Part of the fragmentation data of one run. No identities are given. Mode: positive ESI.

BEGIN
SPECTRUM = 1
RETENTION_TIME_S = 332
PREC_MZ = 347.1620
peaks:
[160.098, 72], [201.139, 66], [211.102, 55], [256.906, 109]
[283.261, 57], [286.060, 60], [292.948, 66], [294.899, 66]
[306.172, 86], [327.096, 55], [330.170, 92], [334.899, 69]
[339.954, 75], [345.183, 52], [347.161, 1000]
END

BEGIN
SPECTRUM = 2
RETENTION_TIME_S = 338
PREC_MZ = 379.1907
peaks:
[125.093, 60], [133.083, 79], [149.012, 88], [221.094, 116]
[253.973, 53], [265.938, 88], [296.909, 53], [299.058, 94]
[317.156, 91], [320.240, 101], [320.715, 157], [331.232, 79]
[351.012, 60], [355.206, 69], [356.213, 66], [377.172, 72]
[377.237, 189], [379.185, 1000]
END

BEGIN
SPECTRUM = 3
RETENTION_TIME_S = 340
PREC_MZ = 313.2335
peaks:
[121.103, 101], [191.028, 68], [191.177, 57], [215.090, 51]
[225.042, 51], [245.096, 65], [279.046, 77], [279.240, 57]
[285.942, 54], [290.858, 77], [295.214, 74], [296.143, 80]
[306.232, 60], [311.215, 54], [313.238, 1000]
END

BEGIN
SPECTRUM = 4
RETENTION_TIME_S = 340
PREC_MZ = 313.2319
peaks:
[81.070, 818], [105.012, 485], [113.028, 666], [131.060, 970]
[155.973, 1000], [199.024, 636], [229.962, 939], [279.239, 788]
[288.991, 970]
END

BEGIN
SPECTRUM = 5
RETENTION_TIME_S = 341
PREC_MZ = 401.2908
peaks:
[116.969, 66], [117.072, 61], [133.971, 66], [137.131, 59]
[181.059, 54], [189.156, 66], [231.085, 92], [300.739, 61]
[301.862, 54], [346.975, 66], [357.001, 56], [370.026, 56]
[372.915, 87], [376.991, 66], [384.180, 59], [399.211, 61]
[399.266, 101], [401.287, 1000]
END

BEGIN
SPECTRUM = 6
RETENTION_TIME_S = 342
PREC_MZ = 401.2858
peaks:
[116.962, 100], [147.118, 87], [161.097, 87], [217.014, 78]
[268.233, 104], [301.062, 71], [311.192, 97], [317.919, 84]
[339.221, 104], [339.749, 68], [345.230, 61], [356.993, 97]
[364.991, 61], [365.908, 81], [391.798, 68], [399.046, 84]
[399.268, 71], [401.284, 1000]
END

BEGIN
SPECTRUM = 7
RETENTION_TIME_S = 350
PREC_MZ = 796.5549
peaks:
[81.032, 150], [97.060, 129], [133.085, 112], [244.008, 112]
[303.073, 124], [312.135, 116], [322.892, 94], [343.214, 112]
[394.979, 107], [485.317, 103], [519.323, 124], [690.949, 103]
[729.974, 103], [735.014, 94], [735.424, 159], [743.392, 107]
[792.420, 124], [796.547, 1000]
END

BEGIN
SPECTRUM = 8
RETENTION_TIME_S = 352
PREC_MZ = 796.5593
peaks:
[121.093, 99], [133.086, 63], [239.081, 81], [257.030, 72]
[283.845, 72], [379.933, 72], [449.001, 75], [467.927, 72]
[530.190, 63], [634.718, 66], [661.452, 123], [693.948, 63]
[704.985, 60], [725.126, 63], [753.026, 75], [754.976, 72]
[793.609, 63], [796.550, 1000]
END

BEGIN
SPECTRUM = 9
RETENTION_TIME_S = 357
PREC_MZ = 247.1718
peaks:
[93.066, 54], [116.054, 114], [124.087, 1000], [135.120, 81]
[148.081, 87], [168.091, 66], [189.079, 78], [203.121, 90]
[221.154, 202]
END

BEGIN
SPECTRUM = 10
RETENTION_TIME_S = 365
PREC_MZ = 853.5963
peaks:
[107.084, 102], [116.079, 81], [126.053, 108], [138.056, 72]
[228.909, 78], [239.989, 78], [443.206, 78], [505.263, 72]
[530.266, 69], [539.169, 87], [653.347, 75], [668.051, 87]
[765.038, 78], [783.477, 78], [808.998, 69], [815.033, 84]
[849.460, 69], [853.593, 1000]
END

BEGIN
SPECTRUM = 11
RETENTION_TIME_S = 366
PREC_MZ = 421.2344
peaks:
[91.053, 73], [99.986, 67], [136.931, 59], [146.982, 81]
[147.119, 93], [147.985, 73], [204.050, 65], [251.057, 65]
[311.209, 79], [321.078, 84], [321.154, 104], [352.167, 79]
[355.115, 84], [358.737, 70], [361.060, 56], [396.200, 104]
[421.235, 1000]
END

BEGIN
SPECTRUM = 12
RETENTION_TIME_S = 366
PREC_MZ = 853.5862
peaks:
[233.174, 144], [237.131, 89], [278.106, 82], [368.834, 75]
[390.045, 69], [409.712, 131], [450.995, 75], [541.098, 85]
[571.933, 115], [672.698, 79], [685.545, 69], [703.253, 85]
[755.411, 89], [788.776, 75], [801.851, 89], [811.030, 115]
[849.641, 115], [853.592, 1000]
END

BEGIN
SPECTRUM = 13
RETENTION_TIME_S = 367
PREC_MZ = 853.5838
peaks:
[99.082, 97], [172.993, 58], [221.039, 104], [224.913, 97]
[234.178, 84], [313.277, 84], [393.149, 58], [403.090, 74]
[422.971, 68], [489.664, 100], [541.233, 65], [636.632, 78]
[712.882, 52], [754.810, 61], [779.174, 91], [813.127, 91]
[833.579, 65], [853.593, 1000]
END

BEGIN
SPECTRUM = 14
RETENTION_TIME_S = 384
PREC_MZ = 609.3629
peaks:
[101.062, 84], [123.073, 61], [142.935, 58], [184.072, 63]
[213.076, 63], [224.123, 58], [242.276, 63], [246.111, 47]
[247.940, 55], [339.154, 92], [509.124, 50], [525.255, 97]
[537.580, 50], [551.366, 89], [552.523, 58], [585.307, 111]
[605.390, 55], [609.358, 1000]
END

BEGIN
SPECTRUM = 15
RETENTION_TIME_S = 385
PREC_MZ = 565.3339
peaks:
[133.083, 68], [209.024, 92], [272.928, 65], [274.161, 78]
[353.157, 92], [393.398, 65], [432.866, 68], [469.053, 78]
[500.998, 68], [502.084, 85], [504.062, 105], [515.316, 85]
[517.201, 68], [525.949, 68], [562.476, 78], [563.090, 68]
[563.354, 75], [565.341, 1000]
END

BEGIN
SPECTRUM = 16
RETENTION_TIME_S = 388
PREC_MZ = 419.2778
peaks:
[85.102, 71], [108.044, 74], [116.071, 53], [147.117, 59]
[149.033, 62], [155.067, 65], [171.115, 86], [178.008, 71]
[240.141, 83], [311.020, 65], [357.080, 65], [361.176, 150]
[365.869, 62], [379.814, 59], [402.271, 68], [419.274, 1000]
END

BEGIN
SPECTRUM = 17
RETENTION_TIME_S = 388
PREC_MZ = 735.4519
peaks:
[88.049, 63], [106.963, 55], [134.961, 52], [209.166, 68]
[251.143, 55], [323.877, 63], [373.256, 77], [419.301, 49]
[440.268, 52], [565.341, 63], [575.347, 58], [603.962, 82]
[643.441, 93], [652.978, 85], [689.459, 88], [691.005, 55]
[694.859, 71], [735.454, 1000]
END

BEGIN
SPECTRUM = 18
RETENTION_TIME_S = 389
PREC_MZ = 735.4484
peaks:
[203.126, 63], [238.150, 48], [387.209, 43], [391.230, 48]
[415.351, 55], [429.116, 43], [432.968, 46], [536.422, 57]
[552.550, 48], [564.823, 44], [644.444, 43], [658.651, 54]
[672.997, 44], [689.436, 52], [690.445, 113], [731.487, 54]
[732.103, 52], [735.449, 1000]
END

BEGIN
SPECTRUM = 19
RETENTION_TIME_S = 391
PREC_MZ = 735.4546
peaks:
[87.045, 93], [98.995, 99], [288.082, 74], [301.961, 99]
[326.245, 128], [330.338, 103], [363.203, 83], [415.200, 83]
[493.142, 74], [527.660, 96], [630.782, 87], [632.398, 90]
[690.974, 77], [693.044, 99], [732.502, 106], [732.539, 99]
[733.497, 93], [735.451, 1000]
END

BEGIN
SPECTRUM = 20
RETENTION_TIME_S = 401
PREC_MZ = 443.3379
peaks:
[129.100, 53], [142.946, 59], [203.143, 122], [230.926, 69]
[255.063, 78], [280.089, 93], [348.052, 50], [380.854, 84]
[400.066, 72], [401.262, 90], [405.141, 69], [415.252, 56]
[422.701, 56], [425.461, 72], [441.285, 69], [443.342, 1000]
END

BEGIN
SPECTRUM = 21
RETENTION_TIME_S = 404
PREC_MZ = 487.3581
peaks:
[80.946, 58], [89.060, 58], [413.228, 55], [429.311, 38]
[485.366, 62], [487.359, 1000]
END

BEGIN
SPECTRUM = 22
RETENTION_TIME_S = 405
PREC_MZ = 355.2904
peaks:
[76.999, 350], [78.037, 200], [79.019, 192], [95.016, 675]
[111.063, 200], [132.085, 208], [161.102, 242], [175.148, 317]
[231.215, 225], [250.969, 183], [273.103, 300], [297.283, 133]
[314.293, 200], [319.126, 217], [327.186, 233], [331.306, 1000]
[332.300, 442], [335.304, 208]
END

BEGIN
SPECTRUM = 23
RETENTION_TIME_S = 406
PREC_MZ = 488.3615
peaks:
[133.985, 185], [191.103, 185], [208.942, 200], [242.287, 126]
[253.115, 289], [257.844, 193], [296.895, 193], [310.959, 170]
[335.814, 170], [400.688, 259], [401.271, 259], [436.128, 222]
[443.209, 259], [485.379, 237], [485.461, 193], [488.363, 1000]
END

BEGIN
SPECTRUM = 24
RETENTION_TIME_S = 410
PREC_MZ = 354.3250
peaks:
[75.026, 333], [95.004, 359], [117.072, 641], [127.954, 333]
[131.089, 410], [145.069, 397], [147.082, 385], [181.122, 308]
[196.852, 372], [229.094, 410], [230.134, 449], [237.074, 500]
[251.151, 372], [315.265, 333], [331.242, 397], [331.298, 615]
[332.311, 961], [354.320, 1000]
END

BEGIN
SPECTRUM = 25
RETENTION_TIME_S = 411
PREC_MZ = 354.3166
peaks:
[77.006, 670], [97.100, 252], [109.097, 262], [165.165, 369]
[181.106, 262], [190.023, 155], [215.186, 281], [246.889, 223]
[287.872, 165], [297.128, 175], [313.296, 330], [314.286, 437]
[315.302, 214], [331.304, 1000], [332.305, 243], [349.315, 223]
[350.812, 184], [354.316, 787]
END

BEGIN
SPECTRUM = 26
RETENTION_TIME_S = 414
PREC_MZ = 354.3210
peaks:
[100.064, 162], [109.045, 162], [131.085, 150], [149.102, 137]
[205.159, 150], [233.218, 131], [296.260, 106], [296.283, 106]
[313.291, 387], [314.291, 131], [331.253, 169], [331.301, 1000]
[332.305, 594], [335.255, 156], [349.313, 150], [350.312, 137]
[352.159, 206]
END

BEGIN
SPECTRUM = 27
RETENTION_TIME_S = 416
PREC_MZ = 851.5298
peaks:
[88.049, 40], [230.984, 36], [320.248, 64], [397.092, 35]
[617.559, 51], [685.028, 40], [689.414, 43], [706.223, 40]
[711.008, 61], [728.009, 40], [745.495, 48], [756.370, 33]
[805.527, 92], [847.572, 120], [848.568, 81], [848.978, 36]
[849.077, 40], [851.534, 1000]
END

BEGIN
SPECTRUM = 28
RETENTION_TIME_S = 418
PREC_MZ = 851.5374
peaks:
[108.089, 65], [117.089, 97], [121.099, 57], [155.011, 55]
[216.167, 55], [237.088, 52], [308.224, 70], [451.235, 85]
[459.246, 55], [479.332, 55], [747.486, 78], [805.511, 115]
[831.566, 55], [847.592, 65], [848.577, 95], [848.620, 60]
[849.536, 75], [851.543, 1000]
END

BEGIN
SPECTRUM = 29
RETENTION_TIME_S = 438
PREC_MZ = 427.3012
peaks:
[80.950, 97], [87.044, 128], [158.059, 97], [167.083, 90]
[193.135, 115], [212.196, 62], [217.083, 73], [264.845, 76]
[267.177, 59], [284.817, 111], [311.217, 56], [385.224, 83]
[385.429, 62], [409.223, 76], [425.341, 69], [427.305, 1000]
END

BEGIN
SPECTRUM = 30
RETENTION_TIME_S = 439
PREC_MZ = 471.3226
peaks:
[87.043, 72], [190.908, 103], [264.839, 81], [286.101, 81]
[323.180, 78], [325.899, 62], [332.121, 112], [413.214, 62]
[415.199, 91], [423.678, 56], [430.170, 91], [468.268, 91]
[469.223, 103], [471.327, 1000]
END

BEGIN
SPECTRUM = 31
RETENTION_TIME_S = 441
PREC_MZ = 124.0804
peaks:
[83.059, 1000]
END

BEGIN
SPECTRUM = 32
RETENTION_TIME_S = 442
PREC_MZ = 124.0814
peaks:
[109.013, 1000]
END

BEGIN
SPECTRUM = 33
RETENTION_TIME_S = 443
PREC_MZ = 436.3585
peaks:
[98.983, 1000], [111.117, 103], [113.131, 100], [116.992, 91]
[212.148, 85], [242.286, 76], [267.168, 70], [301.813, 62]
[357.035, 47], [433.428, 56]
END

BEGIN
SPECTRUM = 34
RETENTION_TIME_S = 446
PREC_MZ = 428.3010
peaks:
[191.908, 641], [226.955, 820], [331.124, 615], [383.774, 1000]
[415.034, 410]
END

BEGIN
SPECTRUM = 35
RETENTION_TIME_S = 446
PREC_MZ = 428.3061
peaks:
[138.980, 432], [191.142, 757], [221.119, 1000], [315.911, 486]
[401.184, 1000], [407.355, 568], [426.086, 459], [426.275, 459]
[426.472, 1000]
END

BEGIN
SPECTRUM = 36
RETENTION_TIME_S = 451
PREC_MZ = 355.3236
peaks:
[77.007, 53], [95.017, 93], [97.103, 48], [99.061, 63]
[108.056, 53], [113.066, 96], [115.095, 54], [131.088, 56]
[147.080, 114], [161.093, 56], [261.227, 57], [311.281, 60]
[313.295, 117], [330.227, 50], [331.303, 1000], [332.306, 195]
[349.318, 100], [353.282, 84]
END

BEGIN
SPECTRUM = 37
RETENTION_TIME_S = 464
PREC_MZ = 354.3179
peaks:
[98.052, 89], [102.043, 93], [111.108, 80], [117.073, 253]
[131.086, 154], [131.971, 105], [133.090, 83], [147.081, 142]
[149.098, 80], [161.136, 86], [187.146, 105], [203.149, 71]
[224.145, 74], [268.252, 83], [313.297, 133], [331.303, 1000]
[352.167, 77], [354.316, 707]
END

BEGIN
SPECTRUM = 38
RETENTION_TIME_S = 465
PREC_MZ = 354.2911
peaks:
[75.025, 97], [79.024, 58], [89.040, 77], [113.077, 80]
[117.074, 69], [146.115, 54], [148.081, 45], [185.139, 45]
[255.101, 42], [309.254, 51], [313.296, 331], [318.118, 46]
[323.104, 48], [331.301, 1000], [332.310, 304], [334.907, 43]
[349.315, 54], [351.311, 51]
END

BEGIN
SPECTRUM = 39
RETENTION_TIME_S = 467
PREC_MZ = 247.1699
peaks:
[124.029, 51], [124.086, 1000], [125.090, 86], [148.085, 81]
[149.073, 73], [165.112, 137], [188.000, 46], [189.109, 86]
END

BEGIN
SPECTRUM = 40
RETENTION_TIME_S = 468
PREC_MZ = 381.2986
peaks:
[83.081, 75], [321.160, 72], [339.387, 57], [379.196, 62]
[381.294, 1000]
END

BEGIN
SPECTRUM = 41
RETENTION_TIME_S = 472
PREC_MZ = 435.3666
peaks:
[98.984, 1000], [116.995, 137], [121.103, 52], [135.081, 47]
[177.154, 30], [213.008, 46], [229.003, 27], [249.847, 39]
[267.169, 113], [305.131, 49], [433.250, 27], [433.290, 59]
END

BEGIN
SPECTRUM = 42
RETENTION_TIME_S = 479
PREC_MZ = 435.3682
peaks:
[85.101, 26], [98.983, 1000], [100.985, 22], [116.975, 29]
[116.990, 66], [179.001, 18], [182.999, 24], [196.921, 32]
[215.025, 17], [227.193, 23], [267.170, 105], [268.175, 20]
[269.890, 23], [279.278, 19], [283.262, 24], [377.177, 25]
[377.234, 17], [433.295, 126]
END

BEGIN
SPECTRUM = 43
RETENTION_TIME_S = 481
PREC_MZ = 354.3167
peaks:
[75.027, 265], [77.007, 309], [93.039, 99], [117.073, 228]
[131.087, 194], [133.066, 93], [230.144, 86], [231.215, 80]
[233.124, 93], [253.286, 99], [271.243, 83], [297.071, 80]
[303.806, 80], [313.293, 213], [314.289, 188], [331.301, 1000]
[332.305, 123], [354.318, 426]
END

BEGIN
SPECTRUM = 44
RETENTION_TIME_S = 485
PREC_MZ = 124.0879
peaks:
[88.389, 39], [120.498, 61], [124.085, 1000]
END

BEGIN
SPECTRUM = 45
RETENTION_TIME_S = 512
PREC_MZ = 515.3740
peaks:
[81.031, 1000], [117.089, 667], [133.083, 350], [197.080, 484]
[235.043, 433], [283.254, 433], [316.966, 550], [332.019, 433]
[340.310, 500], [347.179, 300], [355.987, 417], [374.964, 617]
[469.340, 400], [495.500, 317], [512.500, 1000], [513.236, 500]
[513.409, 1000], [513.511, 734]
END

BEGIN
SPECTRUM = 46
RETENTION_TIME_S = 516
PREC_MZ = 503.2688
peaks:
[83.053, 531], [87.039, 408], [113.057, 490], [115.075, 347]
[147.116, 490], [230.109, 469], [345.796, 428], [501.303, 408]
[501.339, 1000]
END

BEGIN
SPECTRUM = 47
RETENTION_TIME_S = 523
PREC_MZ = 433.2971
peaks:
[98.984, 1000], [99.085, 31], [116.995, 128], [127.146, 16]
[194.991, 19], [197.008, 43], [198.983, 20], [214.982, 27]
[226.271, 20], [231.005, 23], [263.100, 19], [267.098, 33]
[267.172, 29], [298.104, 17], [317.089, 25], [374.081, 17]
[431.261, 20], [433.298, 105]
END

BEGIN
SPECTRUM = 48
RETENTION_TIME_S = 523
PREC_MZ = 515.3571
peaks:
[98.986, 74], [99.080, 80], [148.119, 65], [174.035, 74]
[180.969, 77], [195.127, 71], [261.164, 71], [274.274, 51]
[283.258, 223], [344.901, 65], [389.244, 62], [421.097, 51]
[440.266, 65], [512.190, 57], [512.508, 182], [513.331, 110]
[513.512, 152], [515.358, 1000]
END

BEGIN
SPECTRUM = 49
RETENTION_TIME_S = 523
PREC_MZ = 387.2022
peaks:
[81.030, 52], [100.072, 87], [171.142, 78], [283.236, 84]
[289.291, 84], [299.822, 68], [307.227, 71], [327.127, 58]
[339.335, 87], [343.778, 52], [376.652, 71], [383.691, 65]
[385.249, 259], [385.289, 84], [385.350, 181], [387.199, 1000]
END

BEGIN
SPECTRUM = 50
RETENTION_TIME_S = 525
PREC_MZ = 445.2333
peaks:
[83.083, 286], [159.112, 418], [159.142, 388], [179.066, 214]
[196.198, 500], [222.228, 286], [223.063, 327], [357.191, 296]
[359.034, 286], [360.028, 327], [361.025, 245], [362.756, 214]
[387.280, 204], [399.232, 265], [400.234, 225], [443.136, 245]
[443.293, 725], [443.337, 1000]
END

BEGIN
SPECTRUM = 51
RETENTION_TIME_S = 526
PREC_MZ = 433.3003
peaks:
[98.984, 1000], [116.995, 128], [167.069, 25], [195.001, 27]
[197.012, 70], [213.004, 57], [213.999, 31], [214.983, 22]
[215.983, 29], [229.000, 54], [248.989, 27], [264.081, 25]
[264.793, 24], [267.095, 35], [267.175, 31], [297.090, 31]
[431.360, 26], [433.302, 103]
END

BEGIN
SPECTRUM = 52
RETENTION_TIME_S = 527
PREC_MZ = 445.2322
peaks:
[105.068, 196], [122.073, 255], [125.023, 255], [139.072, 343]
[151.072, 235], [177.094, 216], [181.946, 216], [197.985, 176]
[217.122, 294], [289.142, 206], [336.980, 196], [341.022, 206]
[341.246, 275], [359.036, 500], [399.234, 353], [429.100, 167]
[443.291, 1000], [443.336, 157]
END

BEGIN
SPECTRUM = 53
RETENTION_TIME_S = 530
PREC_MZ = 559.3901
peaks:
[87.045, 667], [124.087, 810], [133.084, 619], [203.173, 953]
[204.126, 548], [237.015, 905], [259.175, 1000], [279.080, 429]
[284.820, 738], [291.208, 810], [292.187, 619], [473.278, 595]
[475.741, 429], [496.246, 500], [513.343, 500], [556.297, 857]
[557.392, 405], [557.420, 500]
END

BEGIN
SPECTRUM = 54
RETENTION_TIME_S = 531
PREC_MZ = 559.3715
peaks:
[124.087, 1000], [186.126, 510], [227.203, 447], [283.262, 808]
[291.219, 489], [303.218, 595], [311.314, 383], [319.208, 383]
[320.228, 574], [353.228, 574], [378.804, 404], [527.391, 681]
[542.513, 638], [556.390, 787], [556.517, 489], [556.573, 574]
[557.233, 468], [557.360, 447]
END

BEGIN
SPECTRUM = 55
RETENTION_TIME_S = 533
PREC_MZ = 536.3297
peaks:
[155.839, 122], [253.047, 109], [279.282, 122], [281.291, 145]
[282.279, 1000], [282.323, 145], [283.283, 212], [299.306, 190]
[309.105, 277], [365.165, 177], [392.150, 129], [403.320, 119]
[419.234, 109], [421.235, 238], [477.279, 158], [478.288, 113]
[533.359, 219], [534.342, 109]
END

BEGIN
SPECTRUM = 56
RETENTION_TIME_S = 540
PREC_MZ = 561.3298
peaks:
[190.906, 28], [281.296, 91], [282.238, 48], [282.280, 1000]
[283.284, 67], [290.831, 28], [299.305, 221], [309.327, 114]
[310.311, 874], [311.315, 33], [327.337, 148], [331.229, 26]
[513.347, 28], [515.316, 80], [559.273, 27], [559.380, 227]
[559.520, 27], [561.326, 147]
END

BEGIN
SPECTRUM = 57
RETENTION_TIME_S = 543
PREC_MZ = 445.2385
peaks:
[99.114, 68], [115.057, 123], [181.183, 79], [225.043, 71]
[233.077, 82], [263.071, 76], [325.256, 71], [359.028, 57]
[399.233, 66], [400.248, 76], [417.396, 63], [443.243, 107]
[443.295, 150], [443.333, 451], [445.239, 1000]
END

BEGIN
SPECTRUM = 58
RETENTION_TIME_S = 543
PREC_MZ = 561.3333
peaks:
[74.983, 25], [90.978, 26], [124.086, 32], [167.033, 26]
[175.130, 26], [281.290, 76], [282.279, 1000], [283.285, 49]
[299.313, 94], [309.325, 106], [310.312, 868], [311.312, 49]
[327.342, 72], [343.223, 25], [469.287, 25], [559.380, 168]
[559.523, 49], [561.330, 187]
END

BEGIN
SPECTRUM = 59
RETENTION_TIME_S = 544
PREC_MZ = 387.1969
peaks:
[84.080, 58], [136.043, 64], [173.129, 48], [215.091, 46]
[223.066, 68], [225.059, 74], [249.182, 48], [284.085, 58]
[338.362, 66], [339.348, 78], [341.195, 115], [342.199, 56]
[385.189, 93], [385.224, 91], [385.270, 346], [385.327, 52]
[385.358, 72], [387.197, 1000]
END

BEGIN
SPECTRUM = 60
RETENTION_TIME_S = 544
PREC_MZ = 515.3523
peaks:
[75.032, 581], [106.027, 387], [157.126, 581], [166.065, 387]
[176.957, 468], [203.127, 613], [206.140, 419], [283.267, 677]
[290.822, 403], [344.966, 387], [365.019, 452], [397.259, 468]
[469.306, 452], [512.482, 387], [512.518, 742], [513.351, 516]
[513.510, 1000], [513.549, 436]
END

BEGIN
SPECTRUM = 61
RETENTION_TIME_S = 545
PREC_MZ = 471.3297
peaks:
[89.062, 78], [145.100, 73], [151.193, 89], [162.903, 62]
[165.056, 65], [198.030, 51], [247.093, 73], [293.214, 89]
[302.090, 73], [324.238, 57], [327.249, 46], [348.228, 57]
[409.410, 59], [410.181, 76], [468.389, 49], [469.194, 62]
[469.325, 65], [471.328, 1000]
END

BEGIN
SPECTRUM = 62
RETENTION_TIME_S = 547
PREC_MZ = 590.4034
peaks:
[81.033, 45], [109.103, 43], [133.085, 36], [177.125, 44]
[252.160, 42], [281.143, 48], [309.313, 45], [310.311, 250]
[520.935, 44], [586.007, 39], [587.158, 39], [587.316, 40]
[587.549, 1000], [588.390, 42], [588.508, 108], [588.557, 514]
[588.877, 42], [590.403, 158]
END

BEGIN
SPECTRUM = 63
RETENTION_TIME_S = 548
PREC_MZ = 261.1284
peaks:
[115.074, 78], [131.051, 75], [214.178, 98], [231.030, 121]
[259.127, 65], [261.132, 1000]
END

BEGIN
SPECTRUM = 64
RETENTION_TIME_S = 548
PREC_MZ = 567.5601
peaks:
[117.089, 23], [175.134, 19], [233.173, 19], [281.295, 121]
[282.242, 17], [282.279, 661], [283.282, 134], [284.287, 25]
[299.305, 140], [300.311, 49], [309.326, 120], [310.311, 549]
[311.314, 181], [312.312, 18], [327.338, 123], [328.342, 27]
[565.567, 1000]
END

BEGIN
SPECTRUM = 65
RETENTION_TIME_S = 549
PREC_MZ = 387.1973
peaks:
[119.086, 89], [182.891, 67], [217.132, 86], [227.184, 61]
[240.261, 70], [303.309, 50], [323.044, 64], [341.069, 56]
[341.187, 123], [350.384, 64], [361.359, 67], [368.319, 106]
[385.253, 652], [385.307, 117], [387.200, 1000]
END

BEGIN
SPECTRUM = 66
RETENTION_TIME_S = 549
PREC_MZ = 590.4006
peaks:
[81.032, 61], [144.067, 36], [175.132, 69], [186.124, 35]
[247.160, 44], [274.194, 36], [280.265, 37], [310.308, 143]
[343.305, 47], [402.948, 37], [565.378, 41], [574.354, 35]
[587.255, 42], [587.324, 47], [587.548, 1000], [588.377, 111]
[588.553, 548], [590.393, 75]
END

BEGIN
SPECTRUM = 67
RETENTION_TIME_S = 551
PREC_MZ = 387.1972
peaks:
[124.089, 58], [139.149, 47], [180.102, 33], [190.905, 39]
[193.131, 56], [209.188, 41], [220.886, 47], [223.064, 70]
[225.046, 49], [338.340, 54], [341.195, 35], [342.204, 39]
[368.377, 43], [385.204, 56], [385.256, 159], [385.295, 120]
[387.198, 1000]
END

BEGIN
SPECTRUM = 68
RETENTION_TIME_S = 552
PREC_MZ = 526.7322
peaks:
[89.065, 145], [117.088, 100], [188.907, 245], [190.902, 1000]
[192.899, 79], [208.908, 145], [307.179, 69], [327.190, 90]
[355.200, 90], [358.805, 110], [509.403, 62], [523.572, 65]
[523.609, 314], [524.290, 79], [524.593, 76], [525.083, 90]
END

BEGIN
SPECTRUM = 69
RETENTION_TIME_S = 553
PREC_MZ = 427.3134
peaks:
[109.099, 541], [124.122, 473], [134.050, 324], [138.125, 365]
[139.112, 406], [140.957, 365], [162.907, 243], [165.051, 527]
[165.090, 351], [167.070, 432], [188.911, 243], [193.130, 365]
[235.162, 230], [269.046, 270], [273.127, 338], [386.974, 270]
[412.033, 554], [424.480, 1000]
END

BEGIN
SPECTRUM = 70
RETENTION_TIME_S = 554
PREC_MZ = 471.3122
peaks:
[93.068, 634], [152.038, 1000], [171.013, 561], [195.026, 488]
[243.169, 512], [251.050, 634], [282.980, 561], [284.812, 585]
[287.033, 561], [302.964, 659], [311.165, 634], [312.143, 488]
[409.409, 659], [419.201, 512], [430.378, 512], [468.476, 708]
[469.209, 610], [469.440, 659]
END

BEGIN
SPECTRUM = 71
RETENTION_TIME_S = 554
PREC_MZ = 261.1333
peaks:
[217.039, 65], [245.091, 44], [261.131, 1000]
END

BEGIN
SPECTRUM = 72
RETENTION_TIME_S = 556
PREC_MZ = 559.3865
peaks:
[87.042, 129], [99.074, 71], [117.955, 77], [186.116, 85]
[209.130, 69], [225.879, 80], [249.139, 88], [252.986, 77]
[258.279, 121], [289.195, 80], [465.981, 107], [505.327, 74]
[556.345, 71], [556.543, 110], [557.257, 107], [557.381, 212]
[557.433, 129], [559.382, 1000]
END

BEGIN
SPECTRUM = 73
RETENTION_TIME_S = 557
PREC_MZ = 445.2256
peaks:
[118.084, 103], [149.029, 159], [189.129, 189], [205.109, 86]
[227.066, 112], [276.938, 82], [284.818, 124], [313.142, 94]
[319.723, 112], [349.283, 77], [353.217, 133], [361.032, 94]
[388.258, 107], [399.243, 391], [400.241, 69], [443.330, 1000]
[443.427, 103]
END

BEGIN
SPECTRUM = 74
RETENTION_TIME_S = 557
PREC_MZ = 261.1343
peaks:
[90.976, 695], [106.083, 608], [143.086, 435], [146.117, 500]
[215.115, 348], [231.033, 1000], [245.228, 739]
END

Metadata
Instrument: maXis
Study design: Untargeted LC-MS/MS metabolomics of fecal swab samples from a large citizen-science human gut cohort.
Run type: blank
Title: AmericanGut3K dataset
